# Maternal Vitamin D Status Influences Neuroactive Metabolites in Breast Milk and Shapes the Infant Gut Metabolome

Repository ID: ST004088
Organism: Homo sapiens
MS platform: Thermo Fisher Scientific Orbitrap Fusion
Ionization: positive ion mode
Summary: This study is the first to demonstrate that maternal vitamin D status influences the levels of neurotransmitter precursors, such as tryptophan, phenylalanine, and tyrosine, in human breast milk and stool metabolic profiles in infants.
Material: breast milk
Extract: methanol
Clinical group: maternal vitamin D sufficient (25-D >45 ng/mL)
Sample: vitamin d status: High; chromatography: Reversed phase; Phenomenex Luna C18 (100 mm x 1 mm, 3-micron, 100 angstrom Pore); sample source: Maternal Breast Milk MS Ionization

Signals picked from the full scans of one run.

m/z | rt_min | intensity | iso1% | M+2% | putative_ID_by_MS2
129.0546 | 7.86 | 1.8e5 | - | - |
371.3037 | 7.96 | 1.3e5 | - | - |
129.0546 | 7.98 | 1.7e5 | - | - |
129.0546 | 8.03 | 1.7e5 | - | - |
129.0546 | 8.12 | 1.7e5 | - | - |
129.0546 | 8.17 | 1.6e5 | - | - |
371.3009 | 8.21 | 1.4e5 | 20 | - |
129.0546 | 8.31 | 1.7e5 | - | - |
371.3011 | 8.35 | 1.3e5 | 21 | - |
129.0546 | 8.40 | 1.6e5 | - | - |
129.0546 | 8.51 | 1.7e5 | - | - |
179.0927 | 8.59 | 1.4e5 | - | - | C8H11N4O+
371.3009 | 8.62 | 1.3e5 | 20 | - |
129.0546 | 8.72 | 1.7e5 | - | - |
129.0546 | 8.78 | 1.6e5 | - | - |
129.0546 | 8.97 | 1.7e5 | - | - |
129.0546 | 9.17 | 1.6e5 | - | - |
371.3007 | 9.18 | 1.3e5 | 19 | - |
129.0546 | 9.27 | 1.6e5 | - | - |
240.1805 | 9.32 | 1.1e5 | - | - |
371.3008 | 9.33 | 1.2e5 | - | - |
220.1178 | 9.39 | 6.0e5 | - | - | pantothenic acid, C9H17NO5 [M+H]+
220.1178 | 9.44 | 7.4e5 | 11 | 1 | pantothenic acid, C9H17NO5 [M+H]+
129.0546 | 9.44 | 1.6e5 | - | - |
181.0720 | 9.50 | 3.4e5 | - | - |
205.0971 | 9.50 | 1.5e5 | 14 | - | C11H13N2O2+
188.0706 | 9.52 | 1.3e5 | 11 | - |
181.0719 | 9.54 | 5.0e5 | - | - |
181.0719 | 9.56 | 4.9e5 | 8 | - |
129.0546 | 9.56 | 1.6e5 | - | - |
371.3007 | 9.58 | 1.2e5 | - | - |
129.0546 | 9.62 | 1.6e5 | - | - |
371.3008 | 9.67 | 1.2e5 | - | - |
371.3009 | 9.84 | 1.2e5 | 20 | - |
371.3006 | 10.00 | 1.2e5 | 20 | - |
371.3010 | 10.18 | 1.2e5 | 21 | - |
129.0546 | 10.24 | 1.5e5 | - | - |
129.0546 | 10.33 | 1.5e5 | - | - |
284.2066 | 10.34 | 7.0e5 | 13 | - |
239.1488 | 10.34 | 6.8e5 | 11 | 1 | C10H23O6+
186.9562 | 10.38 | 3.2e5 | - | - |
371.3004 | 10.46 | 1.1e5 | - | - |
186.9562 | 10.47 | 3.3e5 | - | - |
113.9637 | 10.51 | 4.6e5 | - | - |
129.0546 | 10.54 | 1.5e5 | - | - |
186.9562 | 10.67 | 3.5e5 | - | - |
283.1749 | 10.86 | 7.5e5 | - | - |
113.9637 | 10.86 | 4.3e5 | - | - |
328.2327 | 10.89 | 8.1e5 | 16 | 2 |
300.2016 | 10.89 | 3.2e5 | - | - | C12H26O7 [M+NH4]+
129.0546 | 10.91 | 1.5e5 | - | - |
186.9562 | 10.98 | 3.4e5 | - | - |
113.9637 | 11.02 | 4.6e5 | - | - |
129.0546 | 11.16 | 1.4e5 | - | - |
129.0546 | 11.20 | 1.4e5 | - | - |
158.9613 | 11.23 | 4.9e5 | 4 | - |
186.9562 | 11.24 | 5.1e5 | - | - |
129.0546 | 11.25 | 1.8e5 | - | - |
330.2278 | 11.25 | 1.5e5 | - | - |
372.2590 | 11.27 | 1.2e6 | 18 | 2 |
327.2012 | 11.27 | 1.0e6 | 16 | 2 | C14H30O8 [M+H]+
344.2278 | 11.27 | 9.0e5 | 14 | 2 | C14H30O8 [M+NH4]+
113.9637 | 11.27 | 5.6e5 | 2 | 24 |
416.3730 | 11.27 | 3.8e5 | 26 | - |
371.3280 | 11.27 | 2.0e5 | - | - |
349.1832 | 11.27 | 1.4e5 | - | - |
154.9902 | 11.28 | 3.3e5 | - | - |
182.9852 | 11.28 | 1.6e5 | - | - |
158.9613 | 11.31 | 5.1e5 | - | - |
371.3294 | 11.32 | 1.5e5 | - | - |
141.9586 | 11.32 | 1.3e5 | - | - |
195.0877 | 11.33 | 3.2e5 | - | - |
128.9508 | 11.33 | 1.6e5 | - | - |
182.1903 | 11.37 | 2.1e5 | - | - |
129.0546 | 11.39 | 1.4e5 | - | - |
129.0546 | 11.58 | 1.4e5 | - | - |
388.2537 | 11.59 | 6.2e5 | 19 | 3 |
371.2269 | 11.59 | 4.5e5 | 24 | 3 |
416.2850 | 11.61 | 4.6e5 | 21 | 3 |
129.0546 | 11.63 | 1.4e5 | - | - |
129.0546 | 11.67 | 1.4e5 | - | - |
371.3007 | 11.72 | 1.1e5 | - | - |
432.2798 | 11.87 | 4.9e5 | 20 | 3 |
415.2534 | 11.87 | 4.7e5 | 21 | 4 |
460.3110 | 11.87 | 3.2e5 | 23 | 4 |
129.0546 | 12.07 | 1.4e5 | - | - |
504.3372 | 12.09 | 2.3e5 | 23 | 5 |
476.3058 | 12.10 | 3.8e5 | 23 | - |
459.2794 | 12.10 | 3.4e5 | 23 | 4 |
129.0546 | 12.13 | 1.3e5 | - | - |
186.9562 | 12.17 | 3.8e5 | - | - |
129.0546 | 12.23 | 1.3e5 | - | - |
129.0546 | 12.27 | 1.4e5 | - | - |
205.0794 | 12.29 | 2.5e5 | 13 | 6 |
503.3055 | 12.32 | 2.5e5 | 24 | 5 |
520.3320 | 12.34 | 2.8e5 | 24 | 5 | C22H50NO12+
548.3633 | 12.34 | 1.8e5 | 26 | - |
129.0546 | 12.36 | 1.4e5 | - | - |
129.0546 | 12.46 | 1.4e5 | - | - |
564.3580 | 12.53 | 1.7e5 | 27 | - | C24H54NO13+
